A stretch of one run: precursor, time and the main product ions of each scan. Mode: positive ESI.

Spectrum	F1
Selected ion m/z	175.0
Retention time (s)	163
Peak,Mass,I
1,53.1,0.15
2,81.0,0.13
3,116.9,0.18
4,125.0,0.17
5,130.9,0.15
6,134.0,0.22
7,134.0,0.15
8,134.9,0.16
9,136.9,0.14
10,139.0,0.37
11,141.0,0.20
12,143.0,0.13
13,153.0,0.23
14,155.0,0.16
15,157.0,0.86
16,159.0,0.22
17,164.0,0.14
18,175.0,1.00
END

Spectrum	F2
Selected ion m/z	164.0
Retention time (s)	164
Peak,Mass,I
1,75.1,0.23
2,96.0,0.17
3,105.1,0.22
4,108.5,0.25
5,116.0,0.35
6,116.9,0.26
7,117.9,0.16
8,120.4,0.13
9,125.0,0.58
10,125.0,0.10
11,133.7,0.25
12,133.9,0.12
13,134.0,1.00
14,134.9,0.22
15,143.3,0.17
16,153.0,0.17
17,157.0,0.25
18,164.0,0.23
END

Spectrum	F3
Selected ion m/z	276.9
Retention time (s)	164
Peak,Mass,I
1,50.7,0.46
2,116.9,0.45
3,153.0,0.94
4,162.9,0.45
5,166.9,0.53
6,171.0,0.56
7,172.0,0.47
8,173.0,0.47
9,179.0,0.51
10,180.9,1.00
11,212.9,0.63
12,216.9,0.61
13,232.9,0.56
14,234.8,0.51
15,235.0,0.55
16,236.9,0.49
17,239.9,0.46
18,240.4,0.46
END

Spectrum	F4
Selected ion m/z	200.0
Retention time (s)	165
Peak,Mass,I
1,116.9,0.42
2,118.9,0.44
3,126.7,0.42
4,133.0,0.45
5,139.0,1.00
6,140.0,0.47
7,143.0,0.42
8,152.9,0.65
9,157.0,0.42
10,158.0,0.42
11,159.0,0.67
12,161.9,0.42
13,175.0,0.81
14,176.0,0.47
15,178.0,0.45
16,179.0,0.38
17,185.0,0.53
18,195.0,0.42
END

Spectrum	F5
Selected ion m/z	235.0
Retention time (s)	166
Peak,Mass,I
1,66.5,0.32
2,120.0,0.38
3,143.0,0.31
4,157.0,0.34
5,168.9,0.35
6,172.9,0.35
7,180.9,0.37
8,181.9,0.31
9,182.9,0.31
10,189.0,0.34
11,198.9,0.92
12,200.9,0.39
13,208.9,0.36
14,214.9,0.31
15,216.9,1.00
16,232.9,0.36
17,234.9,0.32
18,234.9,0.85
END

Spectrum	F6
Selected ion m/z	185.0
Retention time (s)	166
Peak,Mass,I
1,102.0,0.30
2,107.0,0.32
3,116.0,0.36
4,116.5,0.41
5,120.7,0.33
6,124.6,0.29
7,125.0,0.47
8,126.0,0.30
9,134.0,0.95
10,135.0,0.37
11,141.0,0.35
12,141.0,0.30
13,143.0,1.00
14,153.0,0.46
15,154.5,0.35
16,155.0,0.33
17,177.0,0.60
18,179.0,0.38
END

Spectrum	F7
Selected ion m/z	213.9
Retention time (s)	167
Peak,Mass,I
1,89.0,0.39
2,98.0,0.35
3,105.0,0.37
4,107.0,0.58
5,116.0,0.39
6,123.3,0.35
7,125.0,0.41
8,134.0,1.00
9,136.9,0.41
10,143.0,0.57
11,143.5,0.38
12,153.0,0.35
13,157.0,0.34
14,164.0,0.39
15,165.0,0.34
16,173.5,0.37
17,173.9,0.41
18,182.9,0.38
END

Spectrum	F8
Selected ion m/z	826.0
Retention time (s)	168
Peak,Mass,I
1,155.6,0.14
2,263.9,0.12
3,340.9,0.12
4,378.9,0.12
5,435.6,0.12
6,469.9,0.13
7,479.0,0.12
8,496.1,0.12
9,579.9,0.13
10,581.9,0.13
11,582.9,0.16
12,648.9,0.16
13,649.3,0.16
14,693.9,0.25
15,770.1,0.12
16,822.0,0.13
17,826.0,1.00
18,826.1,0.12
END

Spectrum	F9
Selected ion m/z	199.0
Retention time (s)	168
Peak,Mass,I
1,51.1,0.37
2,100.9,0.34
3,100.9,0.25
4,101.0,0.36
5,120.9,0.34
6,122.9,0.34
7,138.9,0.33
8,141.0,0.39
9,143.0,0.30
10,157.0,0.95
11,159.0,1.00
12,159.0,0.31
13,171.0,0.29
14,172.0,0.40
15,175.0,0.81
16,176.0,0.27
17,177.0,0.54
18,196.9,0.31
END

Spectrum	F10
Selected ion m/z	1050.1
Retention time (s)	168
Peak,Mass,I
1,74.8,0.13
2,106.2,0.11
3,116.2,0.20
4,123.9,0.12
5,128.6,0.15
6,129.1,1.00
7,694.4,0.18
8,716.7,0.10
9,730.7,0.12
10,881.9,0.13
11,903.1,0.13
12,921.9,0.13
13,922.0,0.12
14,944.0,0.14
15,1006.0,0.15
16,1006.0,0.19
17,1007.0,0.11
18,1024.0,0.11
END

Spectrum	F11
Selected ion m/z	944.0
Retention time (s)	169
Peak,Mass,I
1,169.0,0.18
2,274.5,0.14
3,312.5,0.16
4,358.5,0.20
5,386.5,0.19
6,401.8,0.16
7,460.5,0.17
8,498.5,0.16
9,498.6,0.16
10,568.0,0.14
11,658.1,0.17
12,715.0,0.15
13,788.7,0.14
14,882.0,0.14
15,902.0,0.16
16,944.0,1.00
17,944.0,0.63
18,944.1,0.30
END

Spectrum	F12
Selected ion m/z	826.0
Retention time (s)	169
Peak,Mass,I
1,54.0,0.22
2,185.9,0.13
3,245.9,0.13
4,289.0,0.12
5,337.9,0.31
6,339.9,0.14
7,407.5,0.15
8,449.9,0.16
9,469.9,0.16
10,579.9,0.13
11,581.8,0.12
12,643.8,0.14
13,693.9,0.13
14,696.0,0.18
15,709.4,0.15
16,775.1,0.12
17,822.0,0.13
18,826.0,1.00
END

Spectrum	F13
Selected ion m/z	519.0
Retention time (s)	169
Peak,Mass,I
1,95.0,0.49
2,103.0,0.59
3,125.7,0.66
4,183.0,0.57
5,238.9,0.49
6,246.9,0.50
7,251.0,0.55
8,300.9,0.59
9,310.9,0.57
10,312.5,0.49
11,320.9,0.56
12,339.5,1.00
13,342.9,0.62
14,357.8,0.53
15,371.0,0.69
16,395.5,0.61
17,404.8,0.58
18,433.9,0.62
END

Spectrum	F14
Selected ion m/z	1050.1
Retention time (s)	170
Peak,Mass,I
1,66.6,0.26
2,94.2,0.16
3,100.0,0.19
4,128.9,0.16
5,129.1,1.00
6,130.1,0.15
7,530.0,0.18
8,616.8,0.17
9,692.7,0.12
10,809.6,0.13
11,825.1,0.15
12,868.0,0.17
13,906.2,0.15
14,922.0,0.17
15,1006.0,0.13
16,1006.0,0.16
17,1007.9,0.16
18,1024.0,0.12
END

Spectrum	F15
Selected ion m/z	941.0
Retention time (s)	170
Peak,Mass,I
1,227.0,0.75
2,348.5,0.75
3,404.5,0.76
4,425.0,0.93
5,442.5,0.81
6,448.4,0.98
7,451.5,1.00
8,489.5,0.87
9,498.5,0.87
10,499.0,0.54
11,505.9,0.79
12,507.5,0.57
13,507.5,0.57
14,603.9,0.57
15,621.9,0.58
16,711.6,0.58
17,726.7,0.60
18,882.1,0.63
END

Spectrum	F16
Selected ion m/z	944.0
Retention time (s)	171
Peak,Mass,I
1,339.5,0.15
2,362.7,0.20
3,378.8,0.12
4,386.5,0.13
5,395.5,0.15
6,430.9,0.15
7,445.5,0.16
8,451.5,0.12
9,452.0,0.12
10,480.5,0.14
11,507.5,0.14
12,508.0,0.12
13,508.0,0.16
14,590.0,0.13
15,707.4,0.17
16,790.0,0.12
17,836.9,0.12
18,944.0,1.00
END

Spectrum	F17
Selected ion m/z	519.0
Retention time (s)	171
Peak,Mass,I
1,45.4,0.49
2,162.0,0.55
3,205.6,0.57
4,224.0,0.53
5,283.0,0.57
6,292.5,0.56
7,302.5,0.51
8,321.9,0.55
9,330.9,0.52
10,333.8,0.60
11,348.5,0.65
12,386.5,0.70
13,386.6,0.66
14,395.5,1.00
15,442.5,0.56
16,451.8,0.76
17,451.8,0.57
18,454.0,0.54
END

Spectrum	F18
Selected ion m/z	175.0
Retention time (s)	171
Peak,Mass,I
1,47.3,0.23
2,58.4,0.20
3,61.7,0.24
4,67.3,0.21
5,86.3,0.23
6,116.9,0.38
7,122.9,0.26
8,134.0,0.23
9,139.0,0.30
10,140.0,0.21
11,143.0,0.23
12,157.0,0.38
13,159.0,0.41
14,163.0,0.25
15,173.0,0.28
16,173.0,0.25
17,174.9,0.26
18,175.0,1.00
END

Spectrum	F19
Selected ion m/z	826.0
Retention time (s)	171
Peak,Mass,I
1,232.1,0.30
2,261.9,0.23
3,328.9,0.19
4,349.0,0.26
5,357.9,0.19
6,359.9,0.21
7,459.0,0.21
8,469.9,0.21
9,560.9,0.21
10,562.0,0.20
11,581.9,0.19
12,583.0,0.25
13,613.1,0.25
14,693.9,0.45
15,696.9,0.20
16,709.9,0.21
17,712.0,0.19
18,826.0,1.00
END

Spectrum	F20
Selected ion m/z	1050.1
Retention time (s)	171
Peak,Mass,I
1,66.5,0.17
2,71.0,0.13
3,94.2,0.09
4,95.0,0.06
5,100.1,0.14
6,118.6,0.12
7,127.1,0.13
8,129.1,1.00
9,129.1,0.08
10,130.1,0.14
11,330.1,0.12
12,440.8,0.15
13,658.8,0.12
14,790.0,0.16
15,922.0,0.08
16,944.0,0.12
17,1006.0,0.19
18,1007.0,0.12
END

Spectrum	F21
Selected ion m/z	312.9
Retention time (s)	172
Peak,Mass,I
1,134.1,0.28
2,191.9,0.24
3,226.3,0.25
4,228.9,0.36
5,234.4,0.26
6,258.9,0.39
7,260.9,0.26
8,269.9,0.32
9,275.9,0.24
10,276.9,1.00
11,277.9,0.24
12,278.9,0.26
13,290.9,0.25
14,294.4,0.36
15,294.9,0.59
16,295.9,0.25
17,298.9,0.24
18,312.9,0.50
END

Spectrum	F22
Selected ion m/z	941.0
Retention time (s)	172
Peak,Mass,I
1,95.0,0.96
2,117.0,0.91
3,282.5,0.88
4,376.5,0.77
5,424.5,0.67
6,428.9,0.60
7,432.5,0.84
8,442.5,0.77
9,453.0,0.63
10,480.5,0.79
11,498.5,0.89
12,509.9,0.63
13,517.0,0.95
14,566.0,0.65
15,658.0,1.00
16,658.0,0.68
17,678.0,0.91
18,678.0,0.65
END

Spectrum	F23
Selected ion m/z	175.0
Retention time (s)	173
Peak,Mass,I
1,61.6,0.27
2,62.6,0.32
3,89.0,0.28
4,107.0,0.39
5,108.0,0.33
6,120.9,0.31
7,121.0,0.48
8,125.0,0.47
9,137.0,0.34
10,139.0,0.70
11,149.0,0.31
12,155.0,0.30
13,157.0,0.65
14,158.0,0.34
15,159.0,0.43
16,164.0,0.30
17,173.0,0.34
18,175.0,1.00
END

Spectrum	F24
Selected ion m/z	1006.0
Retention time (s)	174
Peak,Mass,I
1,218.0,0.32
2,454.0,0.43
3,487.9,0.27
4,621.9,0.27
5,635.9,0.28
6,657.9,0.33
7,675.9,0.27
8,678.0,0.27
9,688.1,0.48
10,769.9,0.27
11,790.0,0.29
12,868.0,0.29
13,872.6,0.41
14,882.5,0.27
15,913.8,0.36
16,944.0,0.67
17,1003.7,0.27
18,1006.0,1.00
END

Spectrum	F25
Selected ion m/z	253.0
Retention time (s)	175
Peak,Mass,I
1,62.4,0.16
2,141.1,0.18
3,150.9,0.19
4,151.1,0.17
5,170.2,0.21
6,195.1,0.18
7,198.9,0.67
8,200.9,0.16
9,216.9,0.83
10,218.9,0.22
11,219.9,0.17
12,229.9,0.18
13,233.0,0.17
14,235.0,1.00
15,235.9,0.23
16,248.9,0.19
17,249.9,0.22
18,253.0,0.48
END

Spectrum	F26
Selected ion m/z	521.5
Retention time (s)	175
Peak,Mass,I
1,95.0,1.00
2,114.7,0.94
3,171.0,0.76
4,189.0,0.70
5,236.9,0.72
6,240.9,0.78
7,330.5,0.75
8,339.5,0.75
9,342.9,0.76
10,348.5,0.72
11,349.0,0.76
12,378.5,0.82
13,392.8,0.82
14,395.5,0.90
15,432.7,0.72
16,433.9,0.81
17,442.8,0.78
18,490.0,0.73
END

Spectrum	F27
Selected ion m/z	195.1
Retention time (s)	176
Peak,Mass,I
1,56.2,0.17
2,95.1,0.18
3,107.2,0.21
4,118.0,0.20
5,124.7,0.15
6,134.9,0.18
7,139.0,0.38
8,144.9,0.16
9,153.0,0.34
10,154.0,0.20
11,155.0,0.19
12,155.9,0.22
13,157.0,0.20
14,159.0,0.21
15,165.1,0.18
16,171.0,0.22
17,175.0,1.00
18,179.0,0.20
END

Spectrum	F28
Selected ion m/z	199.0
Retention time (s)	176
Peak,Mass,I
1,45.5,0.17
2,85.9,0.17
3,96.9,0.19
4,101.9,0.16
5,117.9,0.16
6,121.0,0.19
7,122.9,0.20
8,129.5,0.17
9,138.9,0.17
10,139.0,0.57
11,141.0,0.25
12,157.0,0.56
13,158.0,0.17
14,159.0,0.23
15,174.5,0.19
16,175.0,1.00
17,176.0,0.17
18,177.0,0.35
END

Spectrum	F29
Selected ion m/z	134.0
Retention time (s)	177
Peak,Mass,I
1,61.7,1.00
2,98.0,0.81
3,106.6,0.54
4,116.9,0.63
5,125.0,1.00
6,134.0,0.95
END

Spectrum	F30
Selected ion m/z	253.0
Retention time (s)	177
Peak,Mass,I
1,89.1,0.21
2,95.8,0.16
3,99.9,0.17
4,100.8,0.17
5,133.6,0.28
6,135.7,0.16
7,157.0,0.18
8,160.9,0.18
9,162.3,0.19
10,169.0,0.19
11,175.0,0.21
12,186.9,0.16
13,198.9,0.82
14,199.9,0.17
15,216.9,0.62
16,231.8,0.17
17,235.0,1.00
18,253.0,0.52
END

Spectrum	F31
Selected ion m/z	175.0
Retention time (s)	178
Peak,Mass,I
1,50.0,0.16
2,98.0,0.19
3,98.5,0.20
4,116.9,0.23
5,122.9,0.20
6,122.9,0.16
7,134.0,0.50
8,135.5,0.16
9,137.0,0.19
10,139.0,0.19
11,151.0,0.23
12,152.9,0.28
13,157.0,0.83
14,159.0,0.17
15,166.0,0.19
16,167.7,0.16
17,171.0,0.23
18,175.0,1.00
END

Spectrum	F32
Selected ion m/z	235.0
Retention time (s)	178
Peak,Mass,I
1,66.5,0.53
2,90.5,0.49
3,98.1,0.45
4,129.0,0.45
5,134.8,0.47
6,150.9,0.47
7,168.5,0.47
8,168.9,0.47
9,194.9,0.44
10,198.9,0.68
11,198.9,0.60
12,200.9,0.75
13,204.9,0.56
14,210.9,0.43
15,216.9,0.74
16,219.0,0.53
17,234.9,1.00
18,235.0,0.43
END

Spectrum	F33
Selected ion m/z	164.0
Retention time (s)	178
Peak,Mass,I
1,89.0,0.94
2,97.0,0.42
3,98.0,0.47
4,99.5,0.48
5,106.9,0.45
6,116.0,1.00
7,116.5,0.42
8,116.9,0.66
9,118.9,0.49
10,118.9,0.50
11,125.0,0.51
12,125.0,0.56
13,134.0,0.53
14,134.9,0.50
15,139.0,0.44
16,143.0,0.42
17,143.0,0.52
18,155.0,0.45
END

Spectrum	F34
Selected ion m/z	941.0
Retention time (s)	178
Peak,Mass,I
1,211.0,0.54
2,265.5,0.57
3,396.5,0.64
4,424.5,1.00
5,440.9,0.52
6,442.5,0.61
7,451.5,0.56
8,480.5,0.74
9,489.5,0.49
10,498.5,0.51
11,498.6,0.51
12,502.5,0.63
13,507.5,0.59
14,672.1,0.57
15,714.1,0.49
16,790.0,0.48
17,811.5,0.47
18,902.0,0.56
END

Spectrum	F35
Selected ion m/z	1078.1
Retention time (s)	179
Peak,Mass,I
1,65.1,0.15
2,95.2,0.18
3,133.7,0.15
4,156.4,0.11
5,157.1,1.00
6,158.1,0.22
7,171.0,0.16
8,238.2,0.10
9,770.6,0.17
10,785.2,0.15
11,860.7,0.16
12,922.0,0.11
13,930.7,0.11
14,943.6,0.16
15,944.0,0.13
16,944.9,0.13
17,996.0,0.08
18,1043.1,0.12
END

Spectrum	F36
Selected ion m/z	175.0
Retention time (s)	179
Peak,Mass,I
1,97.6,0.15
2,101.4,0.19
3,111.5,0.18
4,116.9,0.17
5,120.9,0.15
6,120.9,0.15
7,123.0,0.30
8,124.5,0.15
9,125.0,0.15
10,134.9,0.39
11,135.0,0.15
12,139.0,0.31
13,143.0,0.44
14,148.4,0.14
15,157.0,0.72
16,172.9,0.15
17,175.0,1.00
18,175.2,0.18
END

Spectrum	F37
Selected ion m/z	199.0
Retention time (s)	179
Peak,Mass,I
1,98.0,0.28
2,101.0,0.25
3,104.0,0.31
4,104.3,0.30
5,113.0,0.29
6,116.9,0.26
7,121.0,0.30
8,122.0,0.35
9,122.9,0.33
10,134.9,0.43
11,139.0,0.61
12,141.0,0.30
13,147.1,0.25
14,153.0,0.37
15,157.0,0.41
16,175.0,1.00
17,177.0,0.27
18,195.0,0.32
END

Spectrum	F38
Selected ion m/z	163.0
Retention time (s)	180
Peak,Mass,I
1,74.1,0.25
2,93.0,0.43
3,94.6,0.56
4,98.5,0.15
5,116.9,0.42
6,117.0,0.18
7,125.0,0.22
8,134.0,0.47
9,134.0,0.62
10,134.5,1.00
11,134.9,0.51
12,135.5,0.15
13,143.0,0.59
14,143.5,0.50
15,155.0,0.53
16,155.0,0.54
END

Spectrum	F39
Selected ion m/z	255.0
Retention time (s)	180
Peak,Mass,I
1,139.0,0.19
2,142.6,0.16
3,148.7,0.17
4,181.9,0.24
5,198.9,0.31
6,200.2,0.18
7,210.2,0.19
8,216.9,0.46
9,217.0,0.17
10,218.9,0.30
11,235.0,1.00
12,235.0,0.16
13,235.9,0.31
14,236.0,0.15
15,236.9,0.27
16,239.9,0.16
17,252.9,0.33
18,254.9,0.16
END

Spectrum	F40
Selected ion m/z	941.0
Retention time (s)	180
Peak,Mass,I
1,166.2,0.92
2,169.0,0.71
3,292.5,0.72
4,340.5,0.82
5,348.5,0.71
6,368.5,0.88
7,392.4,1.00
8,424.5,0.68
9,442.5,0.69
10,442.6,0.75
11,451.5,0.69
12,455.5,0.66
13,507.5,1.00
14,594.6,0.75
15,659.0,0.80
16,681.0,0.72
17,903.0,0.89
18,922.0,0.68
END

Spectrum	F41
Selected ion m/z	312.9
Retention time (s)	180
Peak,Mass,I
1,109.1,0.35
2,112.9,0.33
3,155.9,0.35
4,187.0,0.38
5,215.1,0.36
6,232.8,0.35
7,232.9,0.45
8,258.9,0.62
9,261.4,0.40
10,276.4,0.38
11,276.9,0.72
12,286.9,0.34
13,294.9,1.00
14,295.0,0.38
15,295.0,0.40
16,298.9,0.43
17,306.9,0.35
18,312.9,0.54
END

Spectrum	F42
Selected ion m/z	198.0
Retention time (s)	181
Peak,Mass,I
1,62.0,0.39
2,87.2,0.36
3,116.9,0.65
4,121.0,0.37
5,122.9,0.69
6,124.5,0.35
7,132.0,0.34
8,134.9,0.61
9,139.0,0.50
10,141.0,0.36
11,153.0,0.39
12,157.0,0.55
13,158.0,0.47
14,159.0,0.68
15,172.0,0.59
16,175.0,1.00
17,177.0,0.63
18,193.0,0.42
END

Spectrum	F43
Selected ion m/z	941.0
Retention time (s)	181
Peak,Mass,I
1,51.4,0.65
2,330.5,0.56
3,367.5,0.77
4,368.5,0.58
5,396.0,0.52
6,401.4,0.59
7,423.5,0.68
8,424.5,1.00
9,427.0,0.54
10,451.5,0.59
11,460.5,0.57
12,461.0,0.52
13,462.8,0.81
14,507.5,0.54
15,621.9,0.63
16,788.6,0.67
17,790.0,0.63
18,884.0,0.67
END

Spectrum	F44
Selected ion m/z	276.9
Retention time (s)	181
Peak,Mass,I
1,80.8,0.40
2,112.9,0.52
3,116.9,1.00
4,126.0,0.44
5,134.0,0.56
6,135.0,0.56
7,147.0,0.50
8,153.0,0.77
9,165.0,0.45
10,167.9,0.41
11,170.0,0.47
12,186.9,0.43
13,198.9,0.43
14,215.1,0.52
15,216.9,0.54
16,236.0,0.47
17,256.9,0.52
18,261.0,0.47
END

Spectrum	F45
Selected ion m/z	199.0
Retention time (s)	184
Peak,Mass,I
1,65.3,0.32
2,73.8,0.24
3,116.9,0.33
4,121.0,0.28
5,122.9,0.66
6,131.9,0.30
7,138.6,0.33
8,139.0,0.46
9,141.0,0.24
10,157.0,0.49
11,159.0,0.60
12,160.0,0.29
13,171.0,0.26
14,173.0,0.34
15,175.0,0.68
16,177.0,1.00
17,177.0,0.26
18,185.0,0.29
END

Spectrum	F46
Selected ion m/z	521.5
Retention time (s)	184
Peak,Mass,I
1,166.0,0.61
2,235.5,0.64
3,247.0,0.60
4,248.9,0.66
5,293.0,0.69
6,295.9,0.62
7,296.8,0.60
8,321.9,1.00
9,331.0,0.62
10,339.5,0.70
11,339.5,0.68
12,339.9,0.64
13,368.5,0.66
14,374.9,0.58
15,395.5,0.79
16,431.9,0.65
17,434.0,0.81
18,494.8,0.65
END

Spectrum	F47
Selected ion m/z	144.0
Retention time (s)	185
Peak,Mass,I
1,68.9,0.55
2,98.0,1.00
3,111.0,0.39
4,116.0,0.50
5,120.9,0.47
6,125.5,0.48
7,134.0,0.52
8,134.9,0.58
9,136.9,0.29
10,139.0,0.32
11,141.0,0.17
END

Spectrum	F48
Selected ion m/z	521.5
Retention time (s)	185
Peak,Mass,I
1,95.0,0.63
2,139.0,0.72
3,152.9,0.59
4,237.0,0.59
5,255.5,0.71
6,257.0,0.77
7,283.5,0.61
8,302.5,0.64
9,303.4,0.64
10,321.5,0.61
11,339.5,1.00
12,342.9,0.89
13,348.5,0.63
14,349.0,0.61
15,395.5,0.63
16,433.9,0.72
17,449.1,0.61
18,454.9,0.67
END

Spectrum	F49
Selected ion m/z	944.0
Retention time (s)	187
Peak,Mass,I
1,134.0,0.32
2,169.0,0.28
3,257.0,0.23
4,298.5,0.20
5,351.0,0.21
6,395.5,0.30
7,399.5,0.32
8,442.5,0.27
9,451.5,0.27
10,481.5,0.22
11,508.0,0.30
12,584.7,0.26
13,678.6,0.25
14,679.0,0.25
15,716.8,0.26
16,836.7,0.21
17,902.0,0.40
18,944.0,1.00
END

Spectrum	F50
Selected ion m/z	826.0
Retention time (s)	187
Peak,Mass,I
1,128.2,0.25
2,159.6,0.34
3,176.0,0.31
4,206.5,0.32
5,246.9,0.30
6,247.9,0.28
7,258.6,0.32
8,270.9,0.31
9,306.1,0.26
10,469.9,0.31
11,581.9,0.61
12,582.0,0.33
13,582.9,0.44
14,583.9,0.35
15,607.3,0.28
16,674.0,0.29
17,694.0,0.33
18,826.0,1.00
END

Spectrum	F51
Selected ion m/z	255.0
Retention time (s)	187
Peak,Mass,I
1,85.4,0.19
2,91.0,0.21
3,108.9,0.20
4,177.9,0.18
5,180.9,0.19
6,183.0,0.18
7,198.9,0.60
8,216.9,1.00
9,230.9,0.23
10,234.9,0.90
11,235.9,0.19
12,236.9,0.40
13,237.1,0.20
14,237.9,0.19
15,238.9,0.18
16,248.9,0.21
17,250.9,0.23
18,253.0,0.40
END

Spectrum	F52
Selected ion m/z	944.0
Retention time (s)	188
Peak,Mass,I
1,92.1,0.27
2,312.5,0.26
3,340.5,0.32
4,368.5,0.25
5,395.5,0.30
6,424.5,0.23
7,442.5,0.23
8,451.5,0.31
9,498.5,0.32
10,621.7,0.29
11,621.9,0.22
12,731.9,0.22
13,733.9,0.30
14,795.0,0.22
15,861.5,0.30
16,902.0,0.37
17,944.0,1.00
18,944.1,0.26
END

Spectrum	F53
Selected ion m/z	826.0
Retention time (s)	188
Peak,Mass,I
1,203.7,0.14
2,256.9,0.19
3,263.9,0.17
4,263.9,0.14
5,267.9,0.16
6,311.2,0.14
7,323.5,0.14
8,337.9,0.14
9,464.0,0.14
10,490.6,0.14
11,581.9,0.19
12,583.9,0.16
13,632.7,0.14
14,657.7,0.18
15,693.9,0.24
16,737.4,0.16
17,826.0,1.00
18,826.3,0.14
END

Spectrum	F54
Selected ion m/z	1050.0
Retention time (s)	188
Peak,Mass,I
1,45.7,0.13
2,53.7,0.15
3,107.3,0.20
4,116.6,0.16
5,122.7,0.13
6,129.0,0.21
7,129.1,1.00
8,130.0,0.25
9,130.1,0.20
10,130.2,0.18
11,505.9,0.18
12,564.0,0.12
13,657.9,0.14
14,722.7,0.14
15,838.8,0.17
16,944.0,0.14
17,983.5,0.16
18,1006.9,0.16
END

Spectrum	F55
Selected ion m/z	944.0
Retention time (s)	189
Peak,Mass,I
1,314.0,0.17
2,386.5,0.17
3,395.5,0.25
4,397.9,0.18
5,451.4,0.23
6,451.5,0.26
7,452.0,0.19
8,498.5,0.29
9,566.1,0.18
10,584.0,0.18
11,658.0,0.20
12,779.6,0.24
13,790.0,0.19
14,831.5,0.21
15,902.0,0.31
16,941.5,0.21
17,943.7,0.23
18,944.0,1.00
END

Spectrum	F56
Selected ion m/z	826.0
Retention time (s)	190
Peak,Mass,I
1,48.2,0.19
2,93.0,0.18
3,176.0,0.18
4,185.3,0.16
5,245.9,0.15
6,263.9,0.27
7,266.9,0.18
8,317.9,0.17
9,530.1,0.16
10,580.0,0.15
11,581.8,0.16
12,583.0,0.18
13,584.9,0.17
14,693.9,0.29
15,695.9,0.17
16,755.2,0.18
17,819.1,0.23
18,826.0,1.00
END

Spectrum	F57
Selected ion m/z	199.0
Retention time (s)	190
Peak,Mass,I
1,52.6,0.40
2,53.8,0.41
3,98.0,0.33
4,107.0,0.47
5,116.9,0.39
6,120.9,0.33
7,123.0,0.81
8,123.9,0.40
9,134.9,0.43
10,139.0,0.77
11,139.0,0.40
12,144.9,0.34
13,157.0,1.00
14,158.0,0.36
15,171.0,0.50
16,173.0,0.37
17,175.0,0.54
18,177.0,0.45
END

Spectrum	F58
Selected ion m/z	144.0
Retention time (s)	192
Peak,Mass,I
1,87.9,0.31
2,98.0,0.48
3,99.9,0.57
4,104.0,0.38
5,115.0,0.57
6,116.0,0.59
7,116.9,0.44
8,120.9,0.46
9,122.0,0.20
10,123.0,0.37
11,125.0,0.57
12,127.0,0.20
13,134.0,1.00
14,134.9,0.43
15,138.9,0.24
16,139.5,0.20
17,140.0,0.49
END

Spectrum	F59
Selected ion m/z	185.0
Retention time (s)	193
Peak,Mass,I
1,50.8,0.52
2,63.6,0.47
3,69.2,0.47
4,107.0,0.53
5,121.0,0.48
6,125.0,0.54
7,134.0,0.89
8,134.9,0.54
9,139.0,1.00
10,143.0,0.46
11,143.5,0.47
12,147.1,0.49
13,157.0,0.53
14,173.0,0.58
15,173.5,0.55
16,175.0,0.65
17,176.0,0.51
18,183.0,0.56
END

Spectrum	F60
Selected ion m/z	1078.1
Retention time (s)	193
Peak,Mass,I
1,69.4,0.26
2,157.0,0.35
3,157.1,1.00
4,158.6,0.37
5,159.1,0.27
6,509.9,0.35
7,553.8,0.39
8,570.9,0.65
9,587.9,0.25
10,600.7,0.30
11,673.6,0.38
12,768.0,0.42
13,810.6,0.44
14,891.5,0.26
15,945.0,0.38
16,979.5,0.30
17,1006.0,0.38
18,1024.0,0.29
END

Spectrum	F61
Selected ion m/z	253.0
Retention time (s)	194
Peak,Mass,I
1,84.3,0.19
2,101.1,0.23
3,116.0,0.19
4,155.9,0.19
5,164.0,0.19
6,180.9,0.18
7,190.4,0.21
8,198.9,0.44
9,200.9,0.19
10,208.9,0.25
11,213.9,0.18
12,216.9,0.26
13,217.9,0.19
14,223.9,0.20
15,235.0,1.00
16,236.9,0.34
17,253.0,0.57
18,253.0,0.18
END

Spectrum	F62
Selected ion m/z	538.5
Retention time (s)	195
Peak,Mass,I
1,49.8,0.46
2,81.4,0.57
3,108.9,0.45
4,175.1,0.46
5,176.0,0.46
6,185.7,0.45
7,294.9,0.55
8,303.4,0.49
9,315.5,0.54
10,331.0,0.66
11,350.0,0.45
12,377.5,0.60
13,395.5,0.60
14,396.4,0.46
15,404.5,1.00
16,431.9,0.45
17,433.9,0.54
18,434.8,0.46
END

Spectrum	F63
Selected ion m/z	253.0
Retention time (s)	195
Peak,Mass,I
1,142.4,0.13
2,157.0,0.11
3,158.9,0.12
4,180.9,0.11
5,181.6,0.12
6,184.0,0.12
7,184.1,0.13
8,198.9,0.26
9,200.7,0.12
10,202.1,0.12
11,216.9,0.25
12,234.7,0.14
13,234.9,1.00
14,236.4,0.12
15,243.9,0.13
16,251.0,0.12
17,252.9,0.31
18,253.0,0.18
END

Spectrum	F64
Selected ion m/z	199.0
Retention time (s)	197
Peak,Mass,I
1,53.1,0.34
2,94.2,0.37
3,116.9,0.33
4,121.0,0.55
5,122.9,0.53
6,130.8,0.35
7,139.0,0.89
8,140.0,0.36
9,144.5,0.35
10,153.0,0.58
11,159.0,0.91
12,172.0,0.34
13,174.0,0.36
14,174.2,0.35
15,175.0,1.00
16,177.0,0.90
17,194.0,0.38
18,196.0,0.34
END

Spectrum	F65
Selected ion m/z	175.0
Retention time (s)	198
Peak,Mass,I
1,65.8,0.24
2,98.0,0.22
3,102.5,0.33
4,107.0,0.26
5,107.5,0.27
6,121.0,0.22
7,131.2,0.26
8,134.0,0.47
9,134.9,0.21
10,136.9,0.28
11,137.0,0.21
12,138.9,0.82
13,144.0,0.22
14,145.6,0.26
15,157.0,0.55
16,158.0,0.22
17,173.0,0.21
18,175.0,1.00
END

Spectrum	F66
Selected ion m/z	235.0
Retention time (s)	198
Peak,Mass,I
1,47.9,0.38
2,116.9,0.38
3,129.8,0.37
4,150.9,0.55
5,160.9,0.34
6,168.9,0.76
7,177.7,0.35
8,177.9,0.47
9,186.9,0.36
10,191.9,0.33
11,192.0,0.41
12,199.9,0.34
13,200.9,0.31
14,204.4,0.43
15,211.0,0.33
16,218.9,0.31
17,223.9,0.38
18,234.9,1.00
END

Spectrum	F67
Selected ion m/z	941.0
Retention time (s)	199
Peak,Mass,I
1,151.0,0.70
2,258.1,0.64
3,261.2,0.53
4,339.5,0.62
5,342.9,0.55
6,395.9,0.51
7,433.0,0.73
8,439.4,0.56
9,442.5,0.70
10,451.5,0.56
11,480.5,0.63
12,489.5,0.51
13,546.0,0.60
14,658.0,0.59
15,660.0,0.53
16,810.7,0.51
17,887.3,0.81
18,902.0,1.00
END

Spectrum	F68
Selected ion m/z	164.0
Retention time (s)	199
Peak,Mass,I
1,78.2,0.75
2,89.0,0.43
3,98.0,0.42
4,107.0,0.47
5,108.5,0.63
6,112.3,0.41
7,116.0,0.51
8,128.9,0.27
9,134.0,0.58
10,134.5,1.00
11,134.9,0.46
12,139.0,0.53
13,140.0,0.46
14,143.0,0.37
15,143.5,0.59
16,145.0,0.59
17,153.0,0.44
18,155.0,0.58
END

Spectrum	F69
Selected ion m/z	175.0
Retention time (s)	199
Peak,Mass,I
1,52.3,0.28
2,72.1,0.24
3,92.3,0.28
4,107.5,0.36
5,108.5,0.25
6,117.0,0.30
7,123.0,0.27
8,125.0,0.27
9,134.5,0.26
10,136.4,0.24
11,139.0,0.41
12,141.0,0.36
13,143.0,0.25
14,144.0,0.23
15,145.0,0.23
16,157.0,0.97
17,173.5,0.23
18,175.0,1.00
END

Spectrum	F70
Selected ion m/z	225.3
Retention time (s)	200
Peak,Mass,I
1,68.9,0.34
2,74.6,0.40
3,102.0,0.38
4,114.0,0.37
5,133.8,0.46
6,134.9,0.32
7,139.0,0.25
8,141.0,0.36
9,152.1,0.22
10,157.0,0.36
11,157.0,0.30
12,162.0,0.44
13,168.9,0.42
14,175.0,0.40
15,178.9,0.23
16,179.0,0.27
17,185.0,1.00
18,205.0,0.27
END

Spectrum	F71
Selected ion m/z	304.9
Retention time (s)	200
Peak,Mass,I
1,70.3,0.45
2,99.2,0.65
3,169.0,0.50
4,178.2,0.49
5,193.7,0.46
6,206.9,0.40
7,217.1,0.40
8,234.9,0.40
9,238.9,0.40
10,242.9,0.46
11,244.9,0.48
12,246.9,0.43
13,251.9,0.62
14,252.9,0.40
15,254.9,0.40
16,261.9,0.63
17,263.9,1.00
18,264.9,0.43
END

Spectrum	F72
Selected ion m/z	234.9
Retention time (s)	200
Peak,Mass,I
1,95.5,0.27
2,103.3,0.33
3,126.6,0.28
4,139.0,0.24
5,144.8,0.30
6,170.9,0.22
7,183.9,0.28
8,186.9,0.23
9,198.9,0.26
10,199.6,0.26
11,199.9,0.25
12,200.4,0.32
13,203.9,0.26
14,211.9,0.23
15,218.9,0.22
16,226.0,0.21
17,233.0,0.30
18,235.0,1.00
END

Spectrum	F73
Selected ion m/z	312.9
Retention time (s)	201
Peak,Mass,I
1,60.8,0.40
2,177.0,0.46
3,194.9,0.40
4,213.1,0.40
5,213.5,0.42
6,231.9,0.47
7,234.0,0.55
8,237.1,0.48
9,240.9,0.46
10,258.9,0.42
11,270.4,0.44
12,271.2,0.42
13,274.9,0.46
14,276.9,1.00
15,286.9,0.62
16,294.9,0.74
17,295.9,0.43
18,296.9,0.46
END

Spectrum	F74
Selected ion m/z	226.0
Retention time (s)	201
Peak,Mass,I
1,49.3,0.48
2,134.9,0.48
3,135.0,0.52
4,139.0,0.93
5,141.0,0.44
6,143.0,0.51
7,146.7,0.52
8,150.9,0.43
9,152.0,0.68
10,157.0,0.51
11,159.9,0.53
12,167.0,0.46
13,171.0,0.49
14,175.0,1.00
15,185.0,0.43
16,197.7,0.56
17,203.9,0.68
18,204.9,0.48
END

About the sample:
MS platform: maXis
This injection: run type: blank
Title: ICBG Stuffs Upload
